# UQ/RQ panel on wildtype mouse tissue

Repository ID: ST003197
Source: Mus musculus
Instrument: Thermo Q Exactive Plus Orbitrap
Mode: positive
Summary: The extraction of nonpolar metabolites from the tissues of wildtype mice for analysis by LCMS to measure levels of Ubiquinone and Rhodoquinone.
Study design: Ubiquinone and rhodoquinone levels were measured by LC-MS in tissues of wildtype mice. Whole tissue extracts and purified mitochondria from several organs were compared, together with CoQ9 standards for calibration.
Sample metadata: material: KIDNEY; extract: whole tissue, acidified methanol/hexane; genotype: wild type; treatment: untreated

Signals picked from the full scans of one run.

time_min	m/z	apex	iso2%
6.86	661.502	2.1e4	-
6.86	767.532	2.0e4	-
6.87	702.536	2.3e4	-
6.88	796.542	2.0e4	-
6.88	936.722	2.0e4	-
6.90	856.750	3.2e4	-
6.90	649.445	2.4e4	-
6.90	702.535	2.1e4	-
6.90	878.797	1.9e4	-
6.91	851.795	3.5e4	-
6.91	774.586	1.9e4	-
6.94	914.731	2.5e4	-
6.95	882.775	3.4e4	-
6.95	873.727	2.1e4	-
6.96	937.709	6.8e4	-
6.96	939.706	4.3e4	-
6.96	918.688	2.9e4	-
6.96	941.703	2.9e4	-
6.96	701.402	2.9e4	-
6.96	796.528	1.8e4	-
6.96	866.687	1.8e4	-
6.99	601.516	2.5e4	-
7.00	938.707	5.0e4	-
7.00	887.710	1.9e4	-
7.01	940.718	1.9e4	-
7.02	685.417	3.5e4	-
7.02	915.679	2.4e4	-
7.02	958.797	1.9e4	-
7.04	751.535	1.8e4	-
7.09	611.605	1.8e4	-
7.11	918.700	4.0e4	-
7.11	892.683	3.7e4	-
7.11	973.760	3.4e4	44
7.11	701.408	3.2e4	-
7.11	925.735	2.9e4	-
7.11	886.705	2.6e4	-
7.11	949.748	2.5e4	-
7.11	944.710	2.0e4	-
7.11	866.676	2.0e4	-
7.11	839.643	1.7e4	-
7.11	863.622	1.7e4	-
7.12	926.806	3.1e4	-
7.12	957.794	3.1e4	-
7.12	908.680	2.5e4	-
7.12	855.756	2.3e4	-
7.12	878.738	1.9e4	-
7.13	685.425	4.6e4	-
7.13	610.610	3.8e4	-
7.13	872.769	2.9e4	-
7.13	933.681	2.9e4	-
7.13	941.690	2.3e4	-
7.13	934.700	2.2e4	-
7.13	903.744	2.1e4	-
7.13	640.592	1.9e4	-
7.14	914.838	4.0e4	-
7.15	901.802	2.7e4	-
7.16	915.823	2.5e4	-
7.16	610.186	2.1e4	-
7.16	751.522	1.7e4	-
7.17	886.721	2.6e4	-
7.17	934.689	2.0e4	-
7.17	677.477	1.9e4	-
7.18	915.656	2.1e4	-
7.19	951.707	2.9e4	-
7.19	916.856	1.9e4	-
7.22	925.696	3.1e4	-
7.22	710.512	2.4e4	-
7.22	953.707	2.2e4	-
7.23	638.603	2.7e4	-
7.23	843.707	2.6e4	-
7.23	791.553	1.7e4	-
7.25	841.732	5.5e4	-
7.25	881.751	2.9e4	-
7.25	878.726	1.7e4	-
7.26	640.596	2.1e4	-
7.26	686.435	1.9e4	-
7.27	836.770	2.8e4	21
7.27	887.711	2.1e4	-
7.27	843.714	2.1e4	-
7.27	753.515	1.7e4	-
7.28	857.697	4.4e4	-
7.28	936.716	3.0e4	-
7.28	788.618	1.9e4	-
7.29	943.716	2.9e4	-
7.30	661.500	1.9e4	-
7.31	626.666	4.0e4	-
7.31	666.639	2.2e4	-
7.32	807.571	2.2e4	-
7.36	992.744	2.8e4	-
7.36	915.678	2.7e4	-
7.36	701.411	2.5e4	-
7.36	835.579	2.2e4	-
7.36	931.867	2.0e4	-
7.37	967.728	3.1e4	-
7.37	914.731	2.1e4	-
7.37	751.528	1.9e4	-
7.37	866.684	1.8e4	-
7.37	785.579	1.8e4	-
7.38	965.725	4.3e4	-
7.38	910.774	3.8e4	-
